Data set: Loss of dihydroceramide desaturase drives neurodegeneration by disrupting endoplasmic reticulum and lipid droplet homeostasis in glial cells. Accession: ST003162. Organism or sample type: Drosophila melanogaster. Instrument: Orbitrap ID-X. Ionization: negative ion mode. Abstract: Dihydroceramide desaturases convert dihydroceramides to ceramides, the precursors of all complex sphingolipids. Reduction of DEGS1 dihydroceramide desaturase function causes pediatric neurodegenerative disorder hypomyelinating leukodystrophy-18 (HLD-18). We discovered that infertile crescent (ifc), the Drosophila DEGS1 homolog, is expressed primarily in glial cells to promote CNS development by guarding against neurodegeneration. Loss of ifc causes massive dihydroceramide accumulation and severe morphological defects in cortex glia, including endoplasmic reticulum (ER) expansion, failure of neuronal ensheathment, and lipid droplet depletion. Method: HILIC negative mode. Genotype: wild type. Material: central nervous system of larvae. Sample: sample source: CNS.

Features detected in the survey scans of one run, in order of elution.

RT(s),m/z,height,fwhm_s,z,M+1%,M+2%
145,137.940,1.9e4,54,-,-,-
145,283.260,1.5e4,20,-,-,-
145,154.947,7.6e3,28,-,-,-
145,172.958,7.4e3,11,-,-,-
145,272.884,7.2e3,28,-,-,-
145,143.108,6.1e3,17,-,-,-
145,169.098,5.7e3,35,-,-,-
145,118.051,5.7e3,40,-,-,-
145,171.139,5.7e3,33,-,-,-
145,235.954,4.8e3,44,-,-,-
145,241.218,4.7e3,68,-,-,-
145,187.098,4.7e3,18,-,-,-
145,132.020,4.6e3,7,-,-,-
145,168.050,4.5e3,17,-,-,-
145,100.986,4.4e3,13,-,-,-
145,99.009,3.7e3,40,-,-,-
145,191.020,3.4e3,15,-,-,-
145,115.051,3.4e3,13,-,-,-
145,336.328,3.3e3,35,-,-,-
145,99.925,3.2e3,24,-,-,-
145,145.051,3.0e3,20,-,-,-
145,159.066,3.0e3,79,-,-,-
145,118.927,3.0e3,22,-,-,-
145,111.009,2.9e3,22,-,-,-
145,144.020,2.6e3,7,-,-,-
145,147.056,2.2e3,28,-,-,-
145,92.033,2.2e3,11,-,-,-
145,103.015,1.9e3,17,-,-,-
145,227.093,1.9e3,46,-,-,-
147,80.965,1.1e4,60,-,-,-
147,195.906,6.2e3,33,-,-,-
147,117.019,5.6e3,26,-,-,-
147,336.899,5.3e3,48,-,-,-
147,105.046,4.2e3,18,-,-,-
147,108.020,3.9e3,24,-,-,-
147,93.019,3.8e3,44,-,-,-
147,295.808,2.8e3,37,-,-,-
147,144.975,2.1e3,26,-,-,-
149,136.943,9.9e3,39,-,-,-
149,142.051,5.1e3,42,-,-,-
149,110.940,4.0e3,15,-,-,-
149,130.051,3.6e3,55,-,-,-
149,125.900,3.5e3,7,-,-,-
149,127.051,3.2e3,31,-,-,-
149,94.030,2.7e3,24,-,-,-
149,117.046,2.4e3,24,-,-,-
149,129.039,2.4e3,9,-,-,-
149,185.118,2.2e3,46,-,-,-
149,173.046,2.1e3,28,-,-,-
149,156.041,1.9e3,11,-,-,-
151,155.046,3.6e3,11,-,-,-
153,134.893,2.0e4,7,-,-,-
153,116.927,1.4e4,13,-,-,-
153,117.019,4.5e3,20,-,-,-
153,142.041,4.1e3,37,-,-,-
153,187.097,3.3e3,7,-,-,-
153,154.087,3.0e3,80,-,-,-
153,117.056,2.9e3,42,-,-,-
153,129.092,2.2e3,33,-,-,-
153,257.240,2.1e3,66,-,-,-
153,187.061,2.0e3,29,-,-,-
155,91.040,2.1e4,11,-,-,-
155,143.035,6.9e3,37,-,-,-
155,302.067,6.4e3,11,-,-,-
155,112.004,4.8e3,28,-,-,-
155,71.014,4.1e3,24,-,-,-
155,91.039,3.9e3,11,-,-,-
155,144.057,3.8e3,35,-,-,-
155,134.865,3.5e3,11,-,-,-
155,145.051,3.2e3,48,-,-,-
155,130.957,3.1e3,13,-,-,-
155,139.938,2.8e3,22,-,-,-
155,143.071,2.6e3,24,-,-,-
157,171.068,6.0e3,31,-,-,-
157,93.035,2.5e3,22,-,-,-
157,100.040,2.5e3,28,-,-,-
157,304.064,2.2e3,9,-,-,-
158,136.890,1.1e4,13,-,-,-
158,132.900,8.0e3,13,-,-,-
158,141.030,7.0e3,18,-,-,-
158,156.041,6.0e3,9,-,-,-
158,120.057,4.3e3,13,-,-,-
158,360.073,2.8e3,18,-,-,-
158,99.045,2.7e3,11,-,-,-
158,124.040,2.7e3,29,-,-,-
160,118.051,6.0e3,15,-,-,-
160,311.912,4.4e3,20,-,-,-
160,173.009,4.0e3,17,-,-,-
160,169.834,3.6e3,20,-,-,-
160,122.036,3.6e3,45,-,-,-
160,392.113,3.4e3,11,-,-,-
160,185.082,2.8e3,24,-,-,-
160,339.928,2.1e3,72,-,-,-
160,103.015,1.9e3,54,-,-,-
162,135.895,1.9e4,33,-,-,-
162,312.909,1.6e4,24,1,28,-
162,210.932,1.3e4,22,-,-,-
162,293.176,1.2e4,169,-,-,-
162,258.921,9.1e3,86,-,-,-
162,155.046,9.0e3,20,-,-,-
162,130.041,7.6e3,242,-,-,-
162,331.919,6.7e3,31,-,-,-
162,137.036,6.0e3,43,-,-,-
162,167.837,5.5e3,20,-,-,-
162,133.041,5.4e3,11,-,-,-
162,109.942,4.9e3,20,-,-,-
162,132.020,4.6e3,17,-,-,-
162,162.031,4.5e3,33,-,-,-
162,170.997,4.5e3,29,-,-,-
162,286.913,4.2e3,15,-,-,-
162,148.052,4.2e3,24,-,-,-
162,232.925,4.2e3,22,-,-,-
162,135.893,4.2e3,35,-,-,-
162,102.056,4.1e3,13,-,-,-
162,181.052,4.1e3,60,-,-,-
162,210.983,4.0e3,71,-,-,-
162,111.056,4.0e3,16,-,-,-
162,191.020,3.9e3,28,-,-,-
162,162.982,3.8e3,7,-,-,-
162,360.072,3.7e3,44,-,-,-
162,132.057,3.0e3,22,-,-,-
162,115.040,2.9e3,28,-,-,-
162,157.087,2.9e3,24,-,-,-
162,329.153,2.9e3,13,-,-,-
162,196.073,2.8e3,28,-,-,-
162,209.934,2.8e3,22,-,-,-
162,439.878,2.6e3,18,-,-,-
162,171.832,2.3e3,13,-,-,-
162,215.056,2.3e3,33,-,-,-
162,202.062,2.2e3,20,-,-,-
162,281.243,1.8e3,72,-,-,-
164,138.031,1.5e4,53,-,-,-
164,147.030,6.0e3,51,-,-,-
164,137.892,5.5e3,33,-,-,-
164,171.068,5.0e3,11,-,-,-
164,440.874,4.1e3,17,-,-,-
164,339.200,3.7e3,43,-,-,-
164,105.019,3.3e3,39,-,-,-
164,119.947,3.0e3,20,-,-,-
164,173.057,2.4e3,18,-,-,-
164,111.937,2.4e3,29,-,-,-
164,417.181,2.2e3,22,-,-,-
164,72.993,2.2e3,37,-,-,-
164,259.921,2.1e3,16,-,-,-
164,96.922,1.9e3,16,-,-,-
166,173.495,6.6e3,29,-,-,-
166,92.927,5.9e3,52,-,-,-
166,187.098,5.2e3,24,-,-,-
166,187.072,4.6e3,20,-,-,-
166,117.030,4.0e3,13,-,-,-
166,118.041,4.0e3,13,-,-,-
166,125.900,3.8e3,22,-,-,-
166,297.153,3.8e3,98,-,-,-
166,158.036,3.8e3,20,-,-,-
166,105.046,2.9e3,20,-,-,-
166,135.056,2.7e3,33,-,-,-
166,122.025,2.7e3,48,-,-,-
166,144.020,2.6e3,20,-,-,-
166,190.073,2.5e3,33,-,-,-
166,68.996,2.4e3,35,-,-,-
166,434.893,2.0e3,18,-,-,-
168,196.065,2.6e4,35,-,-,-
168,141.030,8.9e3,28,-,-,-
168,156.041,7.1e3,9,-,-,-
168,97.040,6.9e3,33,-,-,-
168,133.041,6.0e3,11,-,-,-
168,72.943,4.0e3,11,-,-,-
168,132.954,3.8e3,47,-,-,-
168,146.046,3.5e3,17,-,-,-
168,153.030,2.7e3,33,-,-,-
168,173.046,2.4e3,22,-,-,-
168,150.056,2.3e3,18,-,-,-
168,225.026,2.2e3,22,-,-,-
168,138.020,2.2e3,97,-,-,-
169,330.919,2.6e4,26,-,-,-
169,94.925,1.9e4,69,-,-,-
169,157.052,1.6e4,24,-,-,-
169,208.986,1.2e4,73,-,-,-
169,130.957,1.0e4,67,-,-,-
169,332.916,1.0e4,26,1,18,-
169,169.098,7.8e3,24,-,-,-
169,314.906,7.4e3,24,-,-,-
169,329.923,6.5e3,29,-,-,-
169,110.940,4.9e3,22,-,-,-
169,111.019,4.4e3,13,-,-,-
169,383.013,4.3e3,9,-,-,-
169,144.057,4.3e3,15,-,-,-
169,94.924,3.4e3,69,-,-,-
169,257.925,2.9e3,30,-,-,-
169,158.047,2.9e3,48,-,-,-
169,81.046,2.9e3,22,-,-,-
169,154.087,2.8e3,15,-,-,-
169,161.047,2.3e3,16,-,-,-
169,434.894,2.2e3,47,-,-,-
169,159.041,2.1e3,16,-,-,-
169,154.947,2.1e3,9,-,-,-
169,356.915,1.9e3,20,-,-,-
171,276.932,1.3e4,29,-,-,-
171,306.058,9.1e3,9,-,-,-
171,110.025,8.0e3,24,-,-,-
171,118.051,6.1e3,7,-,-,-
171,279.032,5.9e3,11,-,-,-
171,125.035,5.3e3,17,-,-,-
171,128.999,3.6e3,22,-,-,-
171,275.936,3.5e3,18,-,-,-
171,251.079,3.3e3,11,-,-,-
171,108.020,3.0e3,15,-,-,-
171,130.996,2.9e3,13,-,-,-
171,196.062,2.9e3,71,-,-,-
171,226.993,2.7e3,26,-,-,-
171,102.056,2.4e3,15,-,-,-
171,205.075,2.2e3,13,-,-,-
171,185.155,2.2e3,26,-,-,-
171,97.973,1.9e3,28,-,-,-
173,83.024,1.3e4,49,-,-,-
173,85.004,5.2e3,61,-,-,-
173,143.035,5.1e3,19,-,-,-
173,136.863,4.4e3,22,-,-,-
173,102.020,4.4e3,20,-,-,-
173,96.922,2.9e3,18,-,-,-
173,393.278,2.7e3,24,-,-,-
173,94.005,2.3e3,17,-,-,-
173,145.041,2.0e3,33,-,-,-
175,87.973,3.9e3,9,-,-,-
175,125.899,3.8e3,36,-,-,-
175,114.056,3.4e3,34,-,-,-
175,166.041,1.9e3,36,-,-,-
177,144.020,2.7e3,13,-,-,-
177,111.056,2.5e3,13,-,-,-
177,125.946,2.1e3,7,-,-,-
179,171.139,3.9e3,17,-,-,-
179,142.051,3.8e3,9,-,-,-
179,115.076,2.5e3,7,-,-,-
179,172.028,2.4e3,35,-,-,-
179,91.040,1.9e3,19,-,-,-
180,98.966,1.7e4,17,-,-,-
180,132.929,5.6e3,28,-,-,-
180,142.973,5.3e3,13,-,-,-
180,219.077,4.7e3,15,-,-,-
180,140.976,4.5e3,15,-,-,-
180,162.982,4.3e3,20,-,-,-
180,129.056,4.0e3,19,-,-,-
180,157.077,4.0e3,15,-,-,-
180,85.004,3.9e3,15,-,-,-
180,89.970,3.7e3,15,-,-,-
180,154.018,3.3e3,32,-,-,-
180,197.068,2.1e3,30,-,-,-
180,205.075,2.0e3,9,-,-,-
182,112.051,4.4e3,11,-,-,-
182,144.056,2.8e3,11,-,-,-
182,123.949,2.7e3,13,-,-,-
182,146.046,2.5e3,9,-,-,-
184,127.015,2.4e3,86,-,-,-
184,131.036,2.0e3,83,-,-,-
186,288.779,2.3e4,58,-,-,-
186,129.038,2.6e3,21,-,-,-
186,195.976,2.4e3,30,-,-,-
186,74.940,2.3e3,19,-,-,-
186,164.012,2.2e3,32,-,-,-
188,255.229,1.2e4,23,-,-,-
188,89.024,7.1e3,84,-,-,-
188,142.973,6.7e3,13,-,-,-
188,140.976,6.4e3,24,-,-,-
188,89.970,6.1e3,24,-,-,-
188,130.051,3.0e3,19,-,-,-
188,108.020,2.4e3,21,-,-,-
188,144.970,2.0e3,19,-,-,-
190,92.025,1.4e4,26,-,-,-
190,164.071,6.9e3,9,-,-,-
190,143.035,5.2e3,15,-,-,-
190,155.046,4.7e3,17,-,-,-
190,125.036,4.2e3,11,-,-,-
190,116.072,4.1e3,8,-,-,-
190,118.041,3.0e3,11,-,-,-
190,158.036,2.9e3,19,-,-,-
190,115.076,2.8e3,21,-,-,-
190,125.946,2.7e3,21,-,-,-
190,68.996,2.0e3,9,-,-,-
190,142.998,1.9e3,43,-,-,-
190,214.028,1.9e3,15,-,-,-
192,117.019,5.2e3,13,-,-,-
192,110.940,2.6e3,9,-,-,-
192,111.056,2.4e3,8,-,-,-
192,150.056,1.9e3,36,-,-,-
194,283.259,6.6e3,26,-,-,-
194,159.031,5.8e3,11,-,-,-
194,112.052,4.8e3,28,-,-,-
194,110.025,4.5e3,9,-,-,-
194,226.993,4.2e3,13,-,-,-
194,143.108,4.1e3,11,-,-,-
194,112.004,3.8e3,19,-,-,-
194,102.056,2.6e3,15,-,-,-
194,134.036,1.9e3,8,-,-,-
196,117.019,5.1e3,23,-,-,-
196,173.494,5.0e3,23,-,-,-
196,101.061,3.6e3,24,-,-,-
197,162.982,5.1e3,21,-,-,-
197,136.051,4.3e3,17,-,-,-
197,93.019,2.1e3,26,-,-,-
197,84.020,2.0e3,11,-,-,-
199,134.865,1.2e4,53,-,-,-
199,95.025,4.8e3,11,-,-,-
199,137.035,4.1e3,28,-,-,-
199,146.046,3.4e3,13,-,-,-
199,158.036,3.1e3,17,-,-,-
199,184.028,2.2e3,36,-,-,-
199,74.940,2.1e3,11,-,-,-
199,147.044,1.9e3,13,-,-,-
199,105.046,1.9e3,34,-,-,-
201,157.052,1.2e4,21,-,-,-
201,165.075,5.1e3,9,-,-,-
201,82.030,4.4e3,11,-,-,-
201,110.025,4.3e3,17,-,-,-
201,118.041,3.4e3,7,-,-,-
203,156.041,8.7e3,45,-,-,-
203,134.047,8.5e3,23,-,-,-
203,96.009,7.1e3,34,-,-,-
203,132.020,5.6e3,41,-,-,-
203,80.965,5.2e3,21,-,-,-
203,125.036,4.6e3,17,-,-,-
203,147.030,4.6e3,13,-,-,-
203,116.072,4.6e3,30,-,-,-
203,142.051,4.6e3,24,-,-,-
203,148.040,4.4e3,9,-,-,-
203,85.004,4.1e3,49,-,-,-
203,146.046,2.9e3,15,-,-,-
203,94.005,2.8e3,69,-,-,-
203,148.052,2.8e3,32,-,-,-
203,164.046,2.7e3,34,-,-,-
203,108.020,2.7e3,23,-,-,-
203,417.180,2.4e3,34,-,-,-
203,277.931,2.4e3,17,-,-,-
203,172.028,2.2e3,17,-,-,-
203,202.062,2.0e3,30,-,-,-
203,159.066,1.9e3,32,-,-,-
205,196.065,2.4e4,19,-,-,-
205,136.863,7.2e3,11,-,-,-
205,155.046,7.2e3,26,-,-,-
205,133.041,6.8e3,51,-,-,-
205,147.045,6.2e3,11,-,-,-
205,173.495,5.1e3,21,-,-,-
205,143.035,4.7e3,15,-,-,-
205,129.056,4.1e3,19,-,-,-
205,197.958,4.1e3,30,-,-,-
205,144.057,3.3e3,32,-,-,-
205,111.056,3.3e3,15,-,-,-
205,120.057,3.0e3,21,-,-,-
205,142.998,2.9e3,11,-,-,-
205,246.053,2.9e3,23,-,-,-
205,142.041,2.9e3,9,-,-,-
205,137.892,2.7e3,17,-,-,-
205,136.040,2.7e3,40,-,-,-
205,130.996,2.6e3,19,-,-,-
205,120.020,2.1e3,30,-,-,-
205,151.026,2.1e3,15,-,-,-
205,129.092,2.1e3,36,-,-,-
205,71.014,2.0e3,23,-,-,-
205,254.939,2.0e3,64,-,-,-
207,132.868,2.4e4,52,-,-,-
207,164.069,2.3e4,11,-,-,-
207,198.954,1.2e4,65,-,-,-
207,128.999,3.7e3,36,-,-,-
207,314.906,3.5e3,21,-,-,-
207,144.020,2.7e3,30,-,-,-
207,132.030,2.4e3,28,-,-,-
207,174.964,2.3e3,19,-,-,-
207,74.940,2.3e3,7,-,-,-
209,136.051,5.5e3,13,-,-,-
209,252.942,5.0e3,58,-,-,-
209,132.929,4.7e3,15,-,-,-
209,105.019,3.8e3,26,-,-,-
209,143.108,3.5e3,26,-,-,-
209,129.039,2.7e3,17,-,-,-
209,119.035,2.6e3,60,-,-,-
209,125.946,2.5e3,13,-,-,-
209,110.940,2.4e3,24,-,-,-
209,144.030,1.9e3,28,-,-,-
211,135.895,7.2e3,26,-,-,-
211,125.900,4.4e3,15,-,-,-
211,148.040,4.0e3,9,-,-,-
211,132.900,3.3e3,9,-,-,-
211,153.030,2.7e3,8,-,-,-
211,132.057,2.7e3,24,-,-,-
211,136.893,1.9e3,15,-,-,-
212,132.868,2.5e4,11,-,-,-
212,142.973,5.4e3,19,-,-,-
212,142.051,4.5e3,8,-,-,-
212,142.998,2.7e3,8,-,-,-
212,120.057,2.3e3,8,-,-,-
214,134.866,1.0e4,60,-,-,-
214,162.982,5.5e3,19,-,-,-
214,84.020,3.5e3,21,-,-,-
214,74.940,2.6e3,13,-,-,-
216,92.025,1.3e4,15,-,-,-
216,226.993,9.5e3,24,-,-,-
216,126.903,8.6e3,8,-,-,-
216,136.863,6.7e3,15,-,-,-
216,290.776,6.1e3,56,-,-,-
216,132.866,4.1e3,9,-,-,-
216,94.013,4.0e3,8,-,-,-
